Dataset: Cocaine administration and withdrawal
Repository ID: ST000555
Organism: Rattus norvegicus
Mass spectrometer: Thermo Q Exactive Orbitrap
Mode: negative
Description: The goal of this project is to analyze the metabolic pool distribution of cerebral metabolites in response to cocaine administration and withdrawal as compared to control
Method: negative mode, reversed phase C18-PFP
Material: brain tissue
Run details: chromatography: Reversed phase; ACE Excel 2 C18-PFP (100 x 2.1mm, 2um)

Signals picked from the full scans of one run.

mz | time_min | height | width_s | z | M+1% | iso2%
371.2 | 2.93 | 1.1e5 | 2 | 1 | 18 | 5
443.9 | 2.93 | 1.1e5 | 2 | 1 | 27 | -
738.0 | 2.93 | 7.4e4 | 1 | 1 | 29 | 9
474.2 | 2.93 | 4.9e4 | 2 | 1 | 27 | 14
922.6 | 2.93 | 4.4e4 | 2 | 1 | 41 | -
360.1 | 2.94 | 4.8e5 | 4 | 1 | 19 | -
245.0 | 2.94 | 3.9e5 | 2 | 1 | 15 | 2
362.1 | 2.94 | 1.7e5 | 4 | 1 | 17 | 3
491.0 | 2.94 | 9.4e4 | 2 | 1 | 28 | -
783.2 | 2.94 | 7.1e4 | 2 | 1 | 48 | 15
537.1 | 2.94 | 7.0e4 | 2 | 1 | 33 | 18
898.1 | 2.94 | 4.8e4 | 2 | 1 | 66 | -
605.8 | 2.94 | 1.5e5 | 2 | 1 | 35 | -
607.9 | 2.94 | 6.5e4 | 2 | - | - | -
722.9 | 2.95 | 1.3e5 | 3 | 1 | 36 | 21
720.9 | 2.96 | 1.9e5 | 3 | 1 | 41 | -
743.2 | 2.96 | 4.4e4 | 3 | 1 | 42 | -
735.9 | 3.00 | 5.0e4 | 2 | 1 | 43 | -
255.1 | 3.01 | 7.0e5 | 2 | 1 | 15 | 2
750.9 | 3.01 | 2.9e5 | 2 | 1 | 36 | 17
375.2 | 3.01 | 5.8e4 | 2 | 1 | 33 | -
528.3 | 3.02 | 4.6e4 | 2 | 1 | 28 | -
773.1 | 3.02 | 4.5e4 | 2 | 1 | 34 | -
880.2 | 3.07 | 4.6e4 | 2 | 1 | 40 | -
265.1 | 3.09 | 1.9e5 | 2 | 1 | 15 | 7
293.1 | 3.10 | 6.9e4 | 2 | 1 | 18 | 13
226.1 | 3.13 | 1.2e5 | 2 | 1 | 21 | -
509.0 | 3.14 | 7.3e4 | 3 | 1 | 21 | -
998.7 | 3.14 | 4.5e4 | 2 | 1 | 31 | -
228.1 | 3.14 | 4.5e4 | 2 | - | - | -
242.0 | 3.15 | 9.5e5 | 2 | 1 | 15 | -
244.0 | 3.15 | 9.1e5 | 2 | 1 | 10 | 1
486.7 | 3.15 | 3.4e5 | 2 | 1 | 34 | -
484.8 | 3.15 | 1.6e5 | 2 | - | - | -
488.8 | 3.15 | 1.5e5 | 2 | 1 | 23 | 5
754.0 | 3.15 | 6.4e4 | 2 | 1 | 39 | -
752.0 | 3.15 | 5.5e4 | 2 | 1 | 42 | -
528.2 | 3.15 | 1.6e5 | 2 | 1 | 39 | 8
337.1 | 3.28 | 1.1e5 | 2 | 1 | 19 | 3
895.2 | 3.47 | 6.7e5 | 2 | 1 | 28 | 3
596.6 | 3.47 | 1.2e5 | 2 | - | - | -
936.7 | 3.47 | 5.2e4 | 2 | 1 | 63 | -
866.6 | 3.47 | 4.8e4 | 2 | 1 | 38 | -
824.9 | 3.47 | 6.5e4 | 2 | - | - | -
597.0 | 3.47 | 5.7e4 | 3 | 1 | 6 | -
329.2 | 3.49 | 5.0e4 | 2 | 1 | 17 | 8
723.3 | 3.53 | 3.0e5 | 2 | 1 | 4 | -
578.5 | 3.53 | 8.3e4 | 2 | 1 | 5 | -
964.4 | 3.53 | 8.2e4 | 2 | 1 | 34 | -
774.1 | 3.55 | 2.1e5 | 2 | - | - | -
619.1 | 3.55 | 8.4e4 | 2 | 1 | 5 | -
451.4 | 3.62 | 1.3e5 | 2 | 1 | 29 | 5
513.1 | 3.62 | 9.2e4 | 2 | 1 | 38 | 11
933.8 | 3.69 | 6.4e4 | 3 | 1 | 38 | -
969.1 | 3.71 | 4.5e4 | 3 | - | - | -
726.8 | 3.72 | 8.3e4 | 3 | 1 | 5 | 15
777.5 | 3.73 | 6.5e4 | 3 | - | - | -
257.2 | 3.74 | 4.6e4 | 2 | 1 | 12 | -
998.3 | 3.75 | 6.3e4 | 4 | 1 | 13 | -
997.7 | 3.76 | 8.4e4 | 3 | 1 | 44 | 10
614.9 | 3.82 | 8.9e4 | 2 | 1 | 11 | -
457.2 | 3.83 | 6.7e4 | 2 | 1 | 25 | 12
665.9 | 3.84 | 7.1e4 | 2 | - | - | -
887.8 | 3.84 | 5.0e4 | 2 | 1 | 9 | -
762.6 | 3.88 | 5.1e4 | 2 | 1 | 16 | -
596.9 | 3.92 | 2.5e5 | 2 | 1 | 3 | -
796.2 | 3.92 | 1.6e5 | 2 | - | - | -
647.7 | 3.93 | 5.2e4 | 2 | 1 | 9 | -
680.3 | 3.96 | 1.6e5 | 2 | - | - | -
907.2 | 3.96 | 9.3e4 | 2 | - | - | -
907.6 | 3.97 | 6.3e4 | 3 | - | - | -
731.0 | 3.97 | 5.2e4 | 2 | 1 | 14 | -
766.8 | 4.03 | 6.5e4 | 4 | - | - | -
158.2 | 4.08 | 2.4e6 | 2 | 1 | 8 | 1
157.3 | 4.08 | 5.2e5 | 2 | - | - | -
156.3 | 4.08 | 7.7e4 | 3 | - | - | -
487.3 | 4.11 | 8.7e5 | 2 | 1 | 27 | 5
243.2 | 4.11 | 2.8e5 | 2 | 1 | 5 | -
509.3 | 4.11 | 1.1e5 | 2 | 1 | 26 | 11
975.4 | 4.11 | 9.0e4 | 1 | 1 | 55 | 20
997.4 | 4.11 | 6.1e4 | 2 | 1 | 56 | 21
444.3 | 4.12 | 5.1e4 | 2 | 1 | 27 | -
283.2 | 4.13 | 1.8e5 | 2 | 1 | 16 | 3
444.3 | 4.18 | 1.6e5 | 2 | 1 | 26 | -
446.3 | 4.22 | 5.7e4 | 2 | 1 | 23 | 6
285.2 | 4.40 | 4.0e5 | 2 | 1 | 18 | 2
444.3 | 4.45 | 7.8e4 | 2 | 1 | 32 | 7
309.2 | 4.46 | 6.9e4 | 2 | 1 | 20 | 8
471.3 | 4.46 | 6.4e4 | 2 | 1 | 35 | -
471.3 | 4.52 | 8.9e4 | 2 | 1 | 31 | 7
333.3 | 4.53 | 1.8e5 | 2 | 1 | 26 | -
157.1 | 4.61 | 6.1e4 | 2 | 1 | 12 | -
335.2 | 4.62 | 9.2e4 | 2 | 1 | 27 | 7
293.2 | 4.66 | 5.9e5 | 2 | 1 | 19 | 3
377.0 | 4.66 | 5.4e4 | 2 | 1 | 25 | -
311.3 | 4.67 | 7.4e5 | 2 | 1 | 21 | 3
155.2 | 4.67 | 7.4e4 | 2 | - | - | -
333.2 | 4.67 | 7.0e4 | 2 | 1 | 19 | -
243.1 | 4.68 | 1.2e5 | 2 | 1 | 13 | 3
305.1 | 4.70 | 6.2e4 | 2 | 1 | 23 | -
335.3 | 4.72 | 4.5e4 | 2 | 1 | 23 | 8
422.3 | 4.73 | 6.8e4 | 2 | 1 | 26 | 11
380.0 | 4.81 | 1.2e5 | 2 | 1 | 33 | -
382.0 | 4.81 | 6.2e4 | 2 | 1 | 30 | 20
422.3 | 4.82 | 1.4e5 | 2 | 1 | 29 | 9
313.3 | 4.86 | 3.4e5 | 2 | 1 | 19 | 3
277.2 | 4.87 | 5.1e4 | 2 | 1 | 31 | -
361.3 | 4.89 | 7.4e4 | 2 | 1 | 24 | -
190.2 | 4.91 | 5.8e6 | 2 | 1 | 11 | 1
189.4 | 4.91 | 1.5e6 | 2 | - | - | -
241.2 | 4.91 | 4.4e5 | 3 | 1 | 17 | 5
188.4 | 4.91 | 1.7e5 | 2 | - | - | -
215.1 | 4.91 | 5.5e4 | 2 | 1 | 18 | -
171.1 | 4.94 | 5.4e4 | 2 | 1 | 13 | -
422.3 | 4.95 | 1.1e5 | 2 | 1 | 26 | 12
412.9 | 4.98 | 6.4e4 | 1 | 1 | 11 | -
514.3 | 4.99 | 1.9e5 | 2 | 1 | 29 | 11
422.3 | 5.00 | 5.1e4 | 2 | 1 | 27 | -
267.2 | 5.00 | 4.4e4 | 4 | - | - | -
243.2 | 5.00 | 2.1e5 | 2 | - | - | -
241.2 | 5.01 | 2.9e5 | 2 | 1 | 16 | -
407.3 | 5.02 | 1.0e6 | 2 | 1 | 28 | 4
837.6 | 5.02 | 1.8e5 | 2 | 1 | 55 | 19
491.0 | 5.02 | 1.1e5 | 1 | 1 | 35 | 7
279.2 | 5.03 | 6.4e4 | 2 | 1 | 16 | -
223.2 | 5.04 | 9.2e4 | 2 | 1 | 21 | -
316.1 | 5.04 | 4.5e4 | 3 | - | - | -
243.2 | 5.05 | 9.2e5 | 2 | 1 | 16 | -
221.2 | 5.07 | 1.9e6 | 2 | 1 | 15 | -
269.2 | 5.07 | 2.2e5 | 5 | 1 | 19 | -
197.2 | 5.07 | 1.6e5 | 2 | 1 | 14 | -
255.2 | 5.07 | 1.1e5 | 2 | 1 | 13 | -
327.3 | 5.07 | 7.8e4 | 2 | 1 | 28 | -
277.1 | 5.08 | 5.3e5 | 2 | 1 | 17 | 3
317.2 | 5.08 | 7.7e4 | 2 | - | - | -
249.2 | 5.10 | 2.1e5 | 1 | 1 | 19 | 7
241.2 | 5.12 | 1.6e5 | 2 | 1 | 15 | -
659.3 | 5.12 | 7.1e4 | 2 | 1 | 36 | -
681.3 | 5.12 | 5.0e4 | 2 | 1 | 22 | 15
317.2 | 5.13 | 2.8e5 | 2 | 1 | 19 | -
271.3 | 5.14 | 4.4e5 | 3 | 1 | 18 | 4
635.3 | 5.14 | 3.6e5 | 2 | 1 | 32 | 8
295.2 | 5.14 | 1.8e5 | 3 | 1 | 21 | -
657.3 | 5.14 | 1.5e5 | 2 | 1 | 28 | -
391.4 | 5.16 | 8.2e4 | 3 | - | - | -
267.3 | 5.16 | 4.7e4 | 2 | - | - | -
223.2 | 5.16 | 1.8e6 | 1 | 1 | 16 | -
293.0 | 5.16 | 9.1e4 | 2 | - | - | -
494.6 | 5.16 | 8.9e4 | 3 | - | - | -
247.1 | 5.17 | 8.0e6 | 2 | 1 | 16 | 2
211.2 | 5.17 | 2.2e5 | 2 | 1 | 21 | -
495.3 | 5.17 | 7.4e4 | 1 | - | - | -
199.2 | 5.18 | 1.2e6 | 2 | 1 | 12 | 1
661.3 | 5.18 | 3.1e5 | 2 | 1 | 32 | 8
683.3 | 5.18 | 1.4e5 | 2 | 1 | 30 | 19
330.3 | 5.18 | 6.0e4 | 2 | - | - | -
285.3 | 5.19 | 5.3e4 | 2 | - | - | -
445.2 | 5.20 | 7.4e4 | 2 | - | - | -
339.4 | 5.21 | 1.4e5 | 8 | 1 | 27 | -
261.2 | 5.22 | 6.0e4 | 2 | 1 | 26 | -
225.2 | 5.22 | 6.2e6 | 2 | 1 | 14 | 1
265.2 | 5.22 | 8.1e4 | 2 | 1 | 15 | -
286.2 | 5.22 | 7.4e4 | 2 | - | - | -
271.0 | 5.22 | 7.2e4 | 2 | - | - | -
297.2 | 5.23 | 6.5e5 | 2 | 1 | 21 | -
249.2 | 5.24 | 1.1e7 | 2 | 1 | 17 | -
498.9 | 5.24 | 1.9e5 | 2 | 1 | 44 | -
294.8 | 5.24 | 1.4e5 | 2 | - | - | -
273.1 | 5.24 | 7.7e4 | 2 | 1 | 22 | -
501.2 | 5.24 | 6.3e4 | 2 | 1 | 35 | -
605.2 | 5.24 | 4.7e4 | 2 | - | - | -
213.2 | 5.25 | 1.5e7 | 2 | 1 | 13 | 1
258.9 | 5.25 | 1.0e5 | 2 | - | - | -
591.3 | 5.25 | 8.6e4 | 2 | 1 | 26 | -
439.1 | 5.25 | 7.3e4 | 2 | - | - | -
237.2 | 5.25 | 7.2e4 | 3 | - | - | -
604.7 | 5.25 | 7.1e4 | 2 | - | - | -
462.2 | 5.25 | 6.3e4 | 3 | - | - | -
441.4 | 5.25 | 5.2e4 | 2 | 1 | 40 | -
299.3 | 5.25 | 1.4e6 | 2 | 1 | 18 | -
569.9 | 5.25 | 5.8e4 | 2 | - | - | -
810.7 | 5.26 | 4.6e4 | 5 | - | - | -
233.2 | 5.27 | 6.5e4 | 2 | 1 | 20 | -
275.2 | 5.27 | 3.0e6 | 1 | 1 | 19 | -
630.8 | 5.27 | 1.0e5 | 2 | - | - | -
359.3 | 5.27 | 4.9e4 | 3 | - | - | -
687.4 | 5.27 | 4.7e4 | 4 | - | - | -
311.2 | 5.28 | 1.0e6 | 2 | 1 | 24 | 6
372.9 | 5.28 | 1.8e5 | 3 | - | - | -
263.3 | 5.28 | 6.8e4 | 2 | 1 | 18 | -
395.0 | 5.28 | 5.6e4 | 3 | - | - | -
309.3 | 5.28 | 4.6e4 | 2 | - | - | -
251.3 | 5.28 | 4.1e6 | 2 | 1 | 19 | -
398.7 | 5.28 | 4.1e6 | 3 | 1 | 17 | 5
354.2 | 5.28 | 6.5e5 | 2 | - | - | -
606.9 | 5.28 | 3.2e5 | 2 | 1 | 37 | -
397.1 | 5.28 | 2.1e5 | 3 | - | - | -
112.0 | 5.28 | 1.9e5 | 270 | - | - | -
711.0 | 5.28 | 1.2e5 | 3 | 1 | 59 | -
287.3 | 5.28 | 5.8e4 | 2 | - | - | -
